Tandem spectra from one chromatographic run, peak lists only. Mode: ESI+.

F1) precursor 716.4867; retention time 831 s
m/z (Th) | abundance %
---: | ---:
716.4789 | 100
674.6940 | 10
674.9429 | 10
463.2693 | 9
186.1196 | 9
592.3865 | 8
175.1317 | 7
184.0742 | 7
511.3386 | 7
273.1735 | 6
405.2364 | 6
714.2587 | 6
157.1241 | 6
402.7740 | 6
467.3056 | 6
696.7029 | 6
134.0898 | 6
389.2462 | 6
696.8160 | 5
409.2654 | 5
206.1362 | 5
417.9115 | 5

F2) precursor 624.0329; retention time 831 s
m/z (Th) | abundance %
---: | ---:
622.0286 | 100
540.0059 | 11
558.0153 | 4
477.9876 | 4
455.9875 | 3
475.9922 | 3
393.9679 | 3
624.0323 | 2
331.9537 | 2
413.9742 | 2
415.9712 | 2
541.0069 | 1
289.9427 | 1
457.9859 | 1
351.9597 | 1
269.9387 | 1

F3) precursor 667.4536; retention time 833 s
m/z (Th) | abundance %
---: | ---:
667.4493 | 100
447.2937 | 14
663.9384 | 14
380.2425 | 14
117.0879 | 10
664.4265 | 10
648.1130 | 9
175.1313 | 8
342.2078 | 8
197.1134 | 8
564.3704 | 8
506.3268 | 7
233.1695 | 7
622.0278 | 7
429.2736 | 7
365.0972 | 7
563.3759 | 6
655.5629 | 6
313.1946 | 6
620.0610 | 6
655.9196 | 6
487.3144 | 6

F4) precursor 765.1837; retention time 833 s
m/z (Th) | abundance %
---: | ---:
765.1799 | 100
184.0723 | 10
195.1457 | 7
721.9559 | 7
745.5510 | 6
592.1202 | 5
438.2788 | 5
446.2772 | 5
400.2694 | 5
716.4720 | 5
639.3782 | 5
700.7133 | 5
637.4149 | 4
186.1235 | 4
563.3763 | 4
736.2821 | 4
761.8336 | 4
424.2703 | 4
762.7779 | 4
137.1048 | 4
409.7648 | 4
721.9981 | 4

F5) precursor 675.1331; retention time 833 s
m/z (Th) | abundance %
---: | ---:
373.2409 | 100
438.2851 | 82
438.7745 | 79
175.1342 | 75
429.2831 | 74
422.7835 | 73
179.1138 | 71
489.8245 | 70
400.2594 | 70
467.8160 | 70
351.2252 | 68
157.1243 | 66
365.1044 | 64
373.7419 | 64
489.3082 | 60
291.2114 | 59
505.3224 | 58
335.2114 | 54
409.2690 | 53
577.3795 | 53
324.2155 | 46
447.2922 | 46

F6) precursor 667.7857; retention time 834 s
m/z (Th) | abundance %
---: | ---:
667.7878 | 100
438.2968 | 6
622.0256 | 5
389.2567 | 5
621.4157 | 4
391.2506 | 4
409.2698 | 4
648.1115 | 4
175.1345 | 3
284.8168 | 3
564.3628 | 3
313.1984 | 3
329.1871 | 3
419.2718 | 3
627.4087 | 3
331.2122 | 3
505.3335 | 3
554.3646 | 3
157.1092 | 3
166.1259 | 3

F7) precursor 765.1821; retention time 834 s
m/z (Th) | abundance %
---: | ---:
765.1790 | 100
745.4901 | 9
117.0928 | 7
447.2891 | 7
763.5037 | 7
215.1479 | 7
526.3425 | 7
555.3709 | 7
453.2819 | 6
496.3157 | 6
157.1224 | 6
723.4793 | 5
605.3976 | 5
665.4399 | 5
435.2408 | 5
184.0747 | 5
728.2366 | 5
593.3610 | 5
295.1680 | 5
433.2708 | 5
365.1067 | 5
757.6970 | 4

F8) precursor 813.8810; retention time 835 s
m/z (Th) | abundance %
---: | ---:
813.8804 | 100
184.0694 | 18
429.2906 | 10
679.4463 | 8
643.4104 | 8
749.7906 | 8
410.2657 | 7
417.2636 | 7
417.7735 | 7
795.4968 | 7
721.9771 | 7
669.4173 | 7
160.1094 | 7
185.0744 | 7
219.1663 | 7
428.2439 | 7
760.5209 | 7
373.2170 | 6
599.4097 | 6
781.2418 | 6
251.1911 | 6
496.3250 | 6

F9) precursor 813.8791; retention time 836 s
m/z (Th) | abundance %
---: | ---:
813.8810 | 100
184.0739 | 19
431.7726 | 10
175.1310 | 10
794.5566 | 9
599.3829 | 7
811.6602 | 7
347.1889 | 7
425.2592 | 7
716.8231 | 7
432.2628 | 7
803.9786 | 7
562.3672 | 7
487.3301 | 6
519.3403 | 6
591.4526 | 6
761.1414 | 6
516.6543 | 6
648.9528 | 6
629.4235 | 6
108.0828 | 6
789.8769 | 6

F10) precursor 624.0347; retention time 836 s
m/z (Th) | abundance %
---: | ---:
622.0298 | 100
540.0059 | 14
558.0146 | 4
393.9688 | 3
477.9904 | 3
475.9948 | 3
415.9721 | 3
455.9844 | 2
624.0332 | 2
541.0056 | 2
413.9754 | 2
395.9697 | 1
125.9912 | 1
331.9525 | 1
269.9363 | 1
351.9620 | 1
559.0262 | 1

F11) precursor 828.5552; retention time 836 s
m/z (Th) | abundance %
---: | ---:
828.5540 | 100
233.1777 | 11
650.9345 | 9
746.1549 | 9
447.2683 | 8
380.2553 | 8
792.5192 | 7
549.3558 | 7
766.9947 | 7
113.0962 | 7
117.0934 | 6
195.7858 | 6
418.2478 | 6
425.7682 | 6
809.8676 | 6
175.1300 | 6
728.9996 | 6
389.2328 | 6
450.2701 | 6
750.1506 | 6
409.7621 | 6
622.3954 | 6

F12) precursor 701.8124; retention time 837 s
m/z (Th) | abundance %
---: | ---:
701.8066 | 100
700.2065 | 18
699.9584 | 11
373.2325 | 11
108.0835 | 9
487.3158 | 9
429.2791 | 8
648.1037 | 8
649.1078 | 8
184.0731 | 7
409.2586 | 7
117.0908 | 7
403.2456 | 7
505.3170 | 7
175.1308 | 7
467.3124 | 7
233.1869 | 7
496.8351 | 7
157.1028 | 6
365.1083 | 6
371.2282 | 6
563.5402 | 6

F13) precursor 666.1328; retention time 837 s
m/z (Th) | abundance %
---: | ---:
663.9415 | 100
663.6846 | 54
622.0234 | 53
389.2522 | 51
409.2652 | 45
663.4486 | 44
166.1298 | 36
663.4597 | 36
438.7894 | 35
663.1212 | 34
438.2774 | 33
447.2933 | 33
664.1886 | 32
554.3668 | 30
505.3218 | 29
583.3973 | 29
322.2121 | 27
331.2113 | 26
186.1251 | 25
233.1675 | 25
663.0856 | 25
351.2154 | 24

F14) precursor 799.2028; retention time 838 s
m/z (Th) | abundance %
---: | ---:
799.2020 | 100
117.0885 | 9
758.7457 | 9
184.0686 | 6
667.4359 | 6
545.3699 | 6
793.4999 | 5
438.8023 | 5
785.0237 | 5
518.8506 | 5
762.3279 | 5
491.8109 | 5
242.0558 | 5
667.8038 | 5
795.5310 | 5
555.3335 | 5
137.1049 | 5
359.2138 | 5
770.1617 | 5
365.1060 | 5
674.4393 | 5
743.2819 | 5

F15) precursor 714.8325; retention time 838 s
m/z (Th) | abundance %
---: | ---:
711.2127 | 100
711.4681 | 81
453.7974 | 68
711.8171 | 63
313.2019 | 58
389.2665 | 56
366.2244 | 48
380.7462 | 47
674.6989 | 46
453.2954 | 38
505.3156 | 38
395.2249 | 37
614.8936 | 37
447.3057 | 36
662.7731 | 36
699.7290 | 35
186.1251 | 35
264.1687 | 35
380.2444 | 35
667.7625 | 35
584.3542 | 34
179.1113 | 33

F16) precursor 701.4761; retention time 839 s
m/z (Th) | abundance %
---: | ---:
701.4714 | 100
699.9621 | 17
365.1017 | 12
679.4654 | 8
419.2475 | 6
433.2844 | 6
108.0839 | 6
648.4358 | 5
213.1123 | 5
166.1243 | 5
535.3417 | 5
409.2677 | 4
621.4120 | 4
615.3922 | 4
671.2336 | 4
470.3246 | 4
215.1195 | 4
607.4005 | 4
582.7150 | 4
371.2359 | 3
375.2154 | 3
563.3837 | 3

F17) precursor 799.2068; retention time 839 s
m/z (Th) | abundance %
---: | ---:
799.2047 | 100
779.8648 | 7
467.3082 | 6
750.8727 | 6
779.5103 | 5
664.4189 | 5
365.0983 | 5
750.8344 | 5
538.3516 | 5
117.0946 | 5
488.0202 | 5
755.9945 | 4
612.3990 | 4
422.2889 | 4
593.3834 | 4
668.4366 | 4
745.8196 | 4
284.8149 | 4
591.3849 | 4
419.3168 | 4
591.8823 | 4
613.3894 | 4

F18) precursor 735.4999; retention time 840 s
m/z (Th) | abundance %
---: | ---:
735.4949 | 100
733.2341 | 15
184.0748 | 13
682.4558 | 8
175.1314 | 8
700.2083 | 7
115.0766 | 7
233.1770 | 7
117.0931 | 7
715.2180 | 7
682.1176 | 7
157.1209 | 6
721.5016 | 6
733.0061 | 6
692.4650 | 6
245.1403 | 6
701.9631 | 6
667.7730 | 6
593.3952 | 5
679.2288 | 5
680.4586 | 5
716.8102 | 5

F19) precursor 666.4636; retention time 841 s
m/z (Th) | abundance %
---: | ---:
664.1982 | 100
663.4436 | 70
663.9429 | 69
447.2950 | 68
505.3271 | 67
380.2380 | 66
663.6812 | 63
524.3356 | 58
564.3750 | 49
438.2903 | 48
380.7523 | 46
487.3051 | 40
621.4326 | 39
664.4513 | 37
503.3086 | 34
448.2978 | 32
196.1619 | 31
622.0198 | 31
284.8118 | 31
174.0732 | 30

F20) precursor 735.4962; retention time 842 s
m/z (Th) | abundance %
---: | ---:
735.4978 | 100
184.0743 | 19
733.4791 | 9
733.9759 | 9
366.2182 | 8
733.7280 | 8
108.0851 | 8
496.3251 | 8
157.1205 | 7
709.4699 | 7
186.1306 | 7
555.3804 | 7
511.3409 | 7
716.1566 | 6
453.3116 | 6
380.2362 | 6
716.4746 | 6
468.3134 | 6
505.3322 | 5
677.4662 | 5
711.4810 | 5
255.1494 | 5

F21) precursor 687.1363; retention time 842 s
m/z (Th) | abundance %
---: | ---:
687.1315 | 100
117.0898 | 13
525.3356 | 10
166.1275 | 10
157.1207 | 9
667.7851 | 9
371.2459 | 9
554.3677 | 9
407.2520 | 8
583.3732 | 8
648.4235 | 8
175.1308 | 8
389.2464 | 7
685.4318 | 7
662.0508 | 7
365.1037 | 7
622.4050 | 7
108.0864 | 6
194.1129 | 6
195.1262 | 6
184.8893 | 6
350.2215 | 6

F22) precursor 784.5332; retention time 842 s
m/z (Th) | abundance %
---: | ---:
784.5274 | 100
184.0730 | 15
735.8256 | 12
765.1827 | 8
504.3346 | 8
505.3413 | 6
737.5019 | 6
410.7779 | 6
637.4100 | 5
253.8287 | 5
365.1106 | 5
644.4311 | 5
779.8909 | 5
473.3377 | 5
781.2365 | 5
388.7431 | 5
744.4814 | 5
782.5331 | 5
194.1213 | 4
431.2640 | 4
562.3467 | 4
575.3780 | 4

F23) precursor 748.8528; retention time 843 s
m/z (Th) | abundance %
---: | ---:
745.8409 | 100
184.0711 | 87
746.1631 | 56
380.2359 | 46
562.3613 | 45
389.2492 | 42
117.0937 | 39
165.0961 | 38
157.1194 | 33
438.2920 | 33
745.1530 | 33
746.5173 | 32
505.3218 | 31
518.3312 | 29
284.8157 | 27
563.3936 | 27
708.5325 | 27
175.1322 | 26
432.2731 | 25
333.1966 | 25
546.3558 | 24
467.8069 | 24

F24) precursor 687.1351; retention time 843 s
m/z (Th) | abundance %
---: | ---:
687.1326 | 100
667.7831 | 6
186.1185 | 5
331.2048 | 5
667.4595 | 4
563.3672 | 4
583.8972 | 4
447.2940 | 4
108.0836 | 4
467.3088 | 4
313.1973 | 4
438.2839 | 4
505.3402 | 4
157.1177 | 3
175.1329 | 3
389.2485 | 3
342.2188 | 3
642.1747 | 3
117.0939 | 3
409.2610 | 3
371.2440 | 3
664.4852 | 3

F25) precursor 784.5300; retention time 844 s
m/z (Th) | abundance %
---: | ---:
784.5290 | 100
184.0704 | 19
233.1796 | 7
108.0839 | 6
620.9156 | 5
352.2112 | 5
497.3365 | 5
764.8351 | 5
780.8526 | 5
781.2355 | 5
373.2402 | 4
435.9345 | 4
157.1252 | 4
185.1191 | 4
472.7749 | 4
186.1278 | 4
721.1539 | 4
782.4272 | 4
535.3279 | 4
539.3352 | 4
707.1134 | 4
424.2829 | 4

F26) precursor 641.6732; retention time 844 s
m/z (Th) | abundance %
---: | ---:
641.6739 | 100
403.2633 | 21
438.7929 | 21
545.3608 | 21
536.3216 | 18
620.3787 | 18
468.3282 | 18
445.9434 | 17
638.7562 | 17
505.3199 | 17
568.3722 | 17
157.1242 | 16
215.1450 | 16
342.2080 | 16
637.9100 | 16
561.3717 | 16
612.4136 | 16
380.2397 | 15
495.3058 | 15
578.8538 | 15
255.1431 | 15
639.4316 | 15

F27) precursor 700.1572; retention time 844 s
m/z (Th) | abundance %
---: | ---:
460.2983 | 100
698.1419 | 87
365.1057 | 83
389.2512 | 67
409.2610 | 67
697.7838 | 60
157.1217 | 59
351.2225 | 55
697.4689 | 54
352.2393 | 54
679.4625 | 54
233.1773 | 48
697.1144 | 47
380.7462 | 46
561.3724 | 45
371.2406 | 44
685.9427 | 43
375.2309 | 42
431.2624 | 42
186.1261 | 41
448.2987 | 41
409.7814 | 40

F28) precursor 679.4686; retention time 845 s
m/z (Th) | abundance %
---: | ---:
677.9531 | 100
467.3005 | 94
389.2543 | 85
438.2852 | 81
496.3279 | 76
157.1010 | 74
677.4536 | 69
351.2206 | 62
467.8151 | 59
525.8506 | 57
554.8588 | 55
186.1242 | 54
409.2659 | 53
175.1300 | 52
438.7886 | 51
409.7614 | 50
505.3304 | 47
447.2946 | 45
495.3235 | 42
554.3722 | 42
350.7207 | 41
503.3139 | 39

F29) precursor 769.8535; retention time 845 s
m/z (Th) | abundance %
---: | ---:
769.8523 | 100
115.0752 | 10
137.0991 | 8
725.4753 | 8
175.1335 | 8
716.1568 | 8
735.4850 | 8
405.2475 | 7
215.1421 | 7
765.8528 | 7
541.3124 | 6
750.1796 | 6
680.4705 | 6
431.2838 | 6
726.4780 | 6
734.8414 | 6
750.8422 | 6
768.2683 | 6
619.4372 | 5
737.4683 | 5
229.8799 | 5
562.3641 | 5

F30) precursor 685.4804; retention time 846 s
m/z (Th) | abundance %
---: | ---:
157.1204 | 100
467.3071 | 83
667.7831 | 82
505.3298 | 76
682.8004 | 74
438.7916 | 69
380.7599 | 67
563.3762 | 63
487.3207 | 63
409.2607 | 62
244.1609 | 61
380.2493 | 60
410.2631 | 60
496.8288 | 59
683.1250 | 59
389.2517 | 58
682.4589 | 54
545.3773 | 53
583.8975 | 53
496.3267 | 52
313.1913 | 50
117.0901 | 49

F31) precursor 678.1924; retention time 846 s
m/z (Th) | abundance %
---: | ---:
678.1944 | 100
496.3281 | 68
467.3045 | 52
447.2878 | 43
389.2573 | 38
117.0905 | 37
438.2838 | 35
505.3315 | 35
496.8308 | 32
371.2350 | 32
351.2200 | 31
409.7661 | 30
380.2422 | 29
438.7902 | 28
526.3502 | 28
525.3503 | 28
157.1001 | 27
342.2217 | 26
467.8056 | 25
215.1448 | 24
408.2506 | 22
380.7464 | 21

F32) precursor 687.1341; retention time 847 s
m/z (Th) | abundance %
---: | ---:
687.1323 | 100
447.2918 | 5
679.4601 | 4
621.4198 | 3
438.2720 | 3
117.0913 | 3
505.3322 | 3
496.3267 | 3
409.7601 | 3
667.4730 | 2
622.4094 | 2
351.7306 | 2
555.3618 | 2
409.2635 | 2
467.8170 | 2
667.7802 | 2
684.6914 | 2
437.2704 | 2
439.2896 | 2
342.7186 | 2
525.3532 | 2
371.2413 | 2

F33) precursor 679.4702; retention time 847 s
m/z (Th) | abundance %
---: | ---:
467.3053 | 100
409.2637 | 81
677.9465 | 73
447.2957 | 69
438.2856 | 61
380.2425 | 57
389.2467 | 55
496.3289 | 55
117.0924 | 53
554.3687 | 44
175.1314 | 40
505.3308 | 40
409.7663 | 39
408.2562 | 37
115.0753 | 36
351.2223 | 36
371.2382 | 35
400.2679 | 35
525.3510 | 34
495.8263 | 32
563.3671 | 32
390.2581 | 30

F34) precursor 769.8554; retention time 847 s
m/z (Th) | abundance %
---: | ---:
769.8495 | 100
489.3167 | 6
725.4706 | 5
446.2751 | 5
750.5254 | 5
725.7261 | 5
689.6971 | 5
438.2842 | 5
429.2922 | 4
687.1327 | 4
637.3824 | 4
371.2347 | 4
410.2752 | 4
504.8232 | 3
641.4588 | 3
664.4291 | 3
716.1329 | 3
236.1533 | 3
651.4235 | 3
715.0011 | 3
625.4403 | 3
176.7909 | 3

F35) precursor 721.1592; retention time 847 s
m/z (Th) | abundance %
---: | ---:
721.1561 | 100
233.1779 | 8
667.7902 | 7
689.4381 | 7
206.1364 | 6
701.4598 | 6
117.0952 | 6
438.3004 | 5
622.4052 | 5
291.2221 | 5
505.3326 | 5
621.4103 | 5
417.2640 | 5
419.2488 | 5
593.8703 | 4
351.2282 | 4
561.3624 | 4
188.1016 | 4
702.4780 | 4
718.4949 | 4
492.7888 | 4
686.4745 | 4

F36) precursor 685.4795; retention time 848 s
m/z (Th) | abundance %
---: | ---:
682.7859 | 100
682.4550 | 88
683.1273 | 81
408.2602 | 79
447.2940 | 68
117.0911 | 63
108.0860 | 56
438.2848 | 54
563.3730 | 53
679.4425 | 49
496.8299 | 48
682.1105 | 46
389.2606 | 45
621.4133 | 44
468.3082 | 43
564.3875 | 42
525.3538 | 41
331.2095 | 41
467.8120 | 40
380.7600 | 38
175.1314 | 38
381.2584 | 38

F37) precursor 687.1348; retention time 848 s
m/z (Th) | abundance %
---: | ---:
687.1335 | 100
409.7730 | 4
505.3306 | 3
380.2473 | 3
409.2672 | 3
351.2212 | 3
233.1738 | 3
467.3061 | 3
679.4579 | 3
157.0957 | 2
117.0883 | 2
563.3764 | 2
506.3338 | 2
438.2957 | 2
496.3316 | 2
429.2649 | 2
215.1436 | 2
622.4166 | 2
525.3428 | 2
641.4407 | 1
467.8064 | 1
175.1358 | 1

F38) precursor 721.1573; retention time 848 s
m/z (Th) | abundance %
---: | ---:
721.1558 | 100
489.3111 | 8
678.9515 | 7
137.1050 | 6
701.4785 | 6
389.2492 | 5
108.0846 | 5
175.1300 | 5
380.2372 | 5
598.8765 | 4
677.9614 | 4
375.2732 | 4
99.0805 | 4
255.1495 | 4
365.1153 | 4
661.4470 | 4
496.3262 | 4
700.4543 | 4
506.3364 | 4
678.1942 | 4
719.2134 | 4
679.4459 | 4

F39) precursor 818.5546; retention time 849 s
m/z (Th) | abundance %
---: | ---:
818.5503 | 100
461.2788 | 11
687.1185 | 10
799.2054 | 10
814.5609 | 9
764.8557 | 9
816.2198 | 8
814.8613 | 7
701.4884 | 7
483.8130 | 7
215.1725 | 7
736.5098 | 7
180.1115 | 7
519.8214 | 7
737.5029 | 6
329.2523 | 6
375.2424 | 6
681.4645 | 6
784.8657 | 6
338.2032 | 6
569.3550 | 6
765.5087 | 6

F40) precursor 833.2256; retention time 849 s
m/z (Th) | abundance %
---: | ---:
833.2283 | 100
788.5223 | 9
779.5543 | 7
780.1968 | 6
403.2497 | 6
775.8746 | 6
735.4937 | 5
725.9509 | 5
750.8214 | 5
789.8883 | 5
446.7803 | 5
827.9003 | 5
577.3586 | 5
233.1780 | 5
584.8641 | 5
805.6783 | 5
352.7215 | 5
725.4559 | 5
785.1689 | 5
779.8352 | 5
795.2586 | 5
448.3044 | 5

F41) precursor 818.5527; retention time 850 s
m/z (Th) | abundance %
---: | ---:
818.5547 | 100
798.8564 | 7
815.5530 | 6
497.8227 | 6
504.8299 | 6
702.4535 | 6
537.3855 | 6
533.3346 | 6
758.3712 | 5
815.2042 | 5
175.1328 | 5
215.1526 | 4
428.2564 | 4
761.8774 | 4
795.2894 | 4
623.3986 | 4
389.2289 | 4
166.1334 | 4
347.8902 | 4
526.3622 | 4
565.3682 | 4
609.4004 | 4

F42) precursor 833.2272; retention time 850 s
m/z (Th) | abundance %
---: | ---:
833.2249 | 100
784.8768 | 10
233.1674 | 10
496.3214 | 10
755.5083 | 9
686.9478 | 7
99.0785 | 7
825.1766 | 7
736.1454 | 7
788.2978 | 7
794.7227 | 6
157.1187 | 6
402.2631 | 6
729.2523 | 6
662.1073 | 6
380.7406 | 6
751.9941 | 6
526.8143 | 6
762.5148 | 6
779.4830 | 6
779.7298 | 6
635.4044 | 6

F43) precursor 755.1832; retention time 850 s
m/z (Th) | abundance %
---: | ---:
755.1782 | 100
751.5087 | 21
714.4711 | 19
735.8158 | 14
736.7436 | 14
505.3322 | 12
715.2215 | 12
621.4352 | 12
108.0860 | 12
667.4182 | 12
99.0817 | 11
506.3335 | 11
701.8047 | 11
665.4346 | 11
736.9850 | 10
702.1436 | 10
695.4231 | 10
736.1570 | 9
689.2135 | 9
317.2053 | 8
464.7776 | 8
273.1869 | 8

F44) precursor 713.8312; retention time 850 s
m/z (Th) | abundance %
---: | ---:
505.3324 | 100
711.4700 | 93
460.2967 | 93
117.0903 | 76
447.2892 | 72
466.2977 | 68
438.2839 | 68
409.2653 | 61
179.1130 | 60
663.4355 | 60
518.8444 | 59
596.4076 | 58
373.2356 | 58
466.7933 | 57
467.3097 | 55
491.3199 | 54
546.3590 | 54
389.2600 | 54
317.1911 | 53
554.8663 | 53
711.7151 | 52
409.7670 | 51

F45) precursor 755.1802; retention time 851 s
m/z (Th) | abundance %
---: | ---:
755.1757 | 100
714.7335 | 10
447.3013 | 7
701.4569 | 7
133.0906 | 6
701.8041 | 6
373.7441 | 6
752.5510 | 6
715.2252 | 6
115.0795 | 6
711.2190 | 6
482.8228 | 5
371.2195 | 5
651.4268 | 5
496.3190 | 5
331.2342 | 4
737.5032 | 4
681.7311 | 4
517.8357 | 4
702.1648 | 4
752.1252 | 4
606.3660 | 4

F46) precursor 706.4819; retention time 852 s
m/z (Th) | abundance %
---: | ---:
706.4786 | 100
703.7138 | 14
703.9642 | 13
703.4671 | 12
704.2169 | 8
215.1451 | 7
704.4626 | 6
491.3374 | 6
233.1750 | 6
496.3340 | 6
505.3313 | 6
175.1308 | 6
641.9378 | 5
688.9603 | 5
206.1336 | 5
499.9765 | 5
380.2387 | 5
687.4729 | 5
686.8085 | 5
639.4828 | 4
689.7518 | 4
693.6843 | 4

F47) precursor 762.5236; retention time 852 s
m/z (Th) | abundance %
---: | ---:
760.8445 | 100
760.1744 | 84
184.0731 | 77
467.8103 | 63
706.4801 | 62
409.2660 | 55
157.1179 | 53
533.8465 | 50
417.7565 | 48
405.2341 | 44
706.8089 | 42
197.1119 | 42
562.8715 | 42
447.2882 | 41
706.1411 | 41
504.3294 | 40
554.3619 | 40
244.1597 | 40
533.3436 | 40
505.3238 | 40
435.1289 | 38
524.3323 | 38

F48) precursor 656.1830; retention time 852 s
m/z (Th) | abundance %
---: | ---:
656.1877 | 100
653.1848 | 23
652.9208 | 18
436.2588 | 16
592.3872 | 15
452.2784 | 14
604.5100 | 14
641.9126 | 14
468.2982 | 14
504.3873 | 14
643.8149 | 14
650.7010 | 14
437.9232 | 14
166.0924 | 14
426.2694 | 14
652.6981 | 14
108.0860 | 13
235.1574 | 13
366.7286 | 13
467.8074 | 13
233.1626 | 13
115.0738 | 12

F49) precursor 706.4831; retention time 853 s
m/z (Th) | abundance %
---: | ---:
706.4791 | 100
686.8035 | 14
703.7106 | 10
704.2147 | 8
703.9611 | 8
175.1319 | 6
447.2964 | 5
703.4586 | 5
371.2339 | 5
667.9337 | 5
666.9498 | 4
496.3277 | 4
157.1179 | 4
438.7822 | 4
389.2475 | 4
186.1224 | 4
704.4698 | 4
563.3719 | 4
583.8897 | 4
687.1270 | 4
667.1995 | 4
467.2953 | 4

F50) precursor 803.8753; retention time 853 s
m/z (Th) | abundance %
---: | ---:
803.8762 | 100
639.4880 | 9
755.1791 | 9
624.4118 | 9
409.2627 | 8
746.1817 | 8
750.5085 | 8
554.3491 | 8
714.7123 | 7
718.2549 | 7
415.2473 | 7
447.2850 | 7
750.1624 | 7
787.7726 | 6
554.8787 | 6
758.9935 | 6
394.7464 | 6
744.7314 | 6
165.0987 | 6
539.3495 | 6
564.0534 | 6
166.1360 | 6

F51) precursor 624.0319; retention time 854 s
m/z (Th) | abundance %
---: | ---:
622.0286 | 100
540.0057 | 14
558.0149 | 6
477.9895 | 6
393.9697 | 3
624.0343 | 3
413.9758 | 2
475.9926 | 2
455.9873 | 2
541.0077 | 2
331.9524 | 2
415.9700 | 2
269.9371 | 1
351.9618 | 1
289.9441 | 1
125.9896 | 1
457.9772 | 1

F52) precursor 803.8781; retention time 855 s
m/z (Th) | abundance %
---: | ---:
803.8740 | 100
620.4125 | 5
482.8128 | 5
496.3251 | 5
389.2468 | 4
668.1844 | 3
758.4728 | 3
511.3239 | 3
667.4424 | 3
761.9901 | 3
788.0167 | 3
306.8697 | 3
360.8865 | 3
591.3955 | 3
794.3804 | 3
367.2267 | 3
460.3303 | 3
475.3091 | 3
445.2785 | 3
750.1584 | 3
410.2529 | 3
755.8685 | 3

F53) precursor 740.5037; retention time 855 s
m/z (Th) | abundance %
---: | ---:
740.4987 | 100
686.8032 | 33
721.1526 | 29
720.8167 | 20
687.1295 | 19
389.2559 | 19
186.1238 | 14
721.4884 | 13
711.4917 | 12
687.4669 | 12
737.4929 | 11
233.1764 | 11
429.2769 | 9
563.3754 | 9
306.2738 | 9
682.4616 | 9
438.2809 | 9
447.2804 | 9
460.3089 | 9
687.2973 | 9
721.8502 | 9
736.7527 | 9

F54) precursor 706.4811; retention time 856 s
m/z (Th) | abundance %
---: | ---:
706.4821 | 100
703.9683 | 6
703.4605 | 5
447.2851 | 5
703.7115 | 4
380.2419 | 3
704.2198 | 3
467.3014 | 3
583.3920 | 3
438.7833 | 3
409.2652 | 2
679.4485 | 2
175.1321 | 2
621.4207 | 2
224.1725 | 2
108.0834 | 2
487.3241 | 2
677.4456 | 2
496.3345 | 2
666.9290 | 2
389.2474 | 2
372.2451 | 2

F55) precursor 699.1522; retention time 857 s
m/z (Th) | abundance %
---: | ---:
409.2649 | 100
409.7643 | 83
438.2873 | 78
679.4581 | 78
496.3286 | 72
380.2426 | 70
313.1978 | 61
380.7496 | 61
233.1742 | 60
389.2514 | 54
496.8295 | 53
365.1065 | 49
467.3071 | 49
525.3412 | 49
696.8058 | 46
554.8729 | 46
467.8075 | 45
612.4046 | 43
117.0924 | 42
157.1172 | 42
447.2939 | 41
157.1000 | 40

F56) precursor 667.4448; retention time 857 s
m/z (Th) | abundance %
---: | ---:
667.4435 | 100
663.9367 | 23
429.2759 | 21
447.2894 | 20
365.1050 | 18
315.1739 | 17
421.2385 | 16
417.2575 | 15
435.9512 | 15
459.9589 | 14
622.0340 | 14
266.1051 | 14
284.8062 | 14
590.3883 | 14
438.8148 | 14
651.7523 | 14
301.1649 | 13
540.8485 | 13
468.2723 | 13
474.0785 | 13
562.3530 | 13
117.0876 | 13

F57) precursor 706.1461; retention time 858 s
m/z (Th) | abundance %
---: | ---:
706.1462 | 100
703.9596 | 6
703.7115 | 6
505.3387 | 4
438.2784 | 4
467.3050 | 4
409.2640 | 3
447.2982 | 3
704.2133 | 3
554.3713 | 3
703.4644 | 2
351.7267 | 2
525.3479 | 2
400.2669 | 2
117.0921 | 2
554.8853 | 2
380.2411 | 2
438.7842 | 2
371.2389 | 2
496.3132 | 2
157.1251 | 2
177.1205 | 2

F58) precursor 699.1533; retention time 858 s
m/z (Th) | abundance %
---: | ---:
438.2848 | 100
467.3083 | 67
447.2959 | 64
496.3253 | 63
409.2672 | 62
525.3508 | 56
389.2453 | 53
380.2440 | 50
467.8064 | 47
554.3586 | 43
380.7458 | 42
505.3373 | 42
621.4191 | 40
438.7954 | 40
655.9305 | 39
175.1307 | 35
409.7585 | 35
157.1213 | 33
371.2419 | 33
525.8459 | 33
439.2803 | 32
365.1079 | 32

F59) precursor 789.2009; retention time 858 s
m/z (Th) | abundance %
---: | ---:
789.2037 | 100
175.1285 | 7
184.0706 | 6
108.0836 | 5
460.2966 | 5
787.6816 | 5
736.4827 | 5
751.5055 | 5
389.2405 | 4
475.3024 | 4
208.1415 | 4
467.3217 | 4
633.9404 | 4
665.4518 | 4
195.1476 | 3
243.1563 | 3
505.3360 | 3
768.2025 | 3
726.1979 | 3
447.2862 | 3
683.4835 | 3
419.2516 | 3

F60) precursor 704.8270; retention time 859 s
m/z (Th) | abundance %
---: | ---:
496.3249 | 100
701.8119 | 82
447.2941 | 64
438.7836 | 58
409.7621 | 53
679.4624 | 49
380.2483 | 48
702.1438 | 46
389.2515 | 44
438.2846 | 41
175.1346 | 39
331.2039 | 39
429.2811 | 39
409.2625 | 36
467.8148 | 36
505.3357 | 33
621.4141 | 33
525.3485 | 32
554.8789 | 32
524.3430 | 29
410.2769 | 28
703.1325 | 27

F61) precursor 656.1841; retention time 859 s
m/z (Th) | abundance %
---: | ---:
656.1827 | 100
389.2444 | 21
496.3297 | 20
525.3430 | 18
539.3403 | 17
488.3368 | 15
563.8660 | 15
409.2653 | 15
448.9536 | 15
541.1027 | 14
607.3809 | 14
380.2477 | 14
592.3873 | 14
481.3035 | 13
166.0914 | 13
512.8344 | 13
121.0629 | 12
137.1073 | 12
438.2773 | 12
445.3553 | 12
628.0812 | 12
441.9347 | 12

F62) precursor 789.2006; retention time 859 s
m/z (Th) | abundance %
---: | ---:
789.1979 | 100
751.2396 | 6
735.8306 | 5
438.2928 | 4
735.5093 | 4
388.2408 | 4
750.9989 | 4
785.5269 | 4
504.3264 | 4
562.3585 | 3
591.3878 | 3
366.2277 | 3
740.4848 | 3
446.2897 | 3
519.3235 | 3
525.3546 | 3
173.1185 | 3
758.2725 | 3
336.8138 | 3
438.7885 | 3
541.8760 | 3
679.4575 | 3

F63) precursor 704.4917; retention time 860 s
m/z (Th) | abundance %
---: | ---:
438.2873 | 100
467.3062 | 94
612.4155 | 94
380.2426 | 83
701.8202 | 78
680.4702 | 73
702.1428 | 68
563.3760 | 68
701.4677 | 67
583.3951 | 61
186.1242 | 58
447.2996 | 58
409.2645 | 55
313.1989 | 52
496.8199 | 50
496.3286 | 49
365.1021 | 48
554.3627 | 48
389.2500 | 46
467.8022 | 46
525.8394 | 46
505.3344 | 45

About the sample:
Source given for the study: Mus musculus
MS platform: maXis
Study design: Control mouse dataset with aqueous (A) and organic (B) extraction fractions of numbered samples, plus chow, stool, control and QC samples. Runs are triplicate injections of each sample.
Preparation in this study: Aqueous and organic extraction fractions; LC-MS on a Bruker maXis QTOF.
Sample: extract: aqueous; material: chow diet
Dataset: Mouse dataset
Accession: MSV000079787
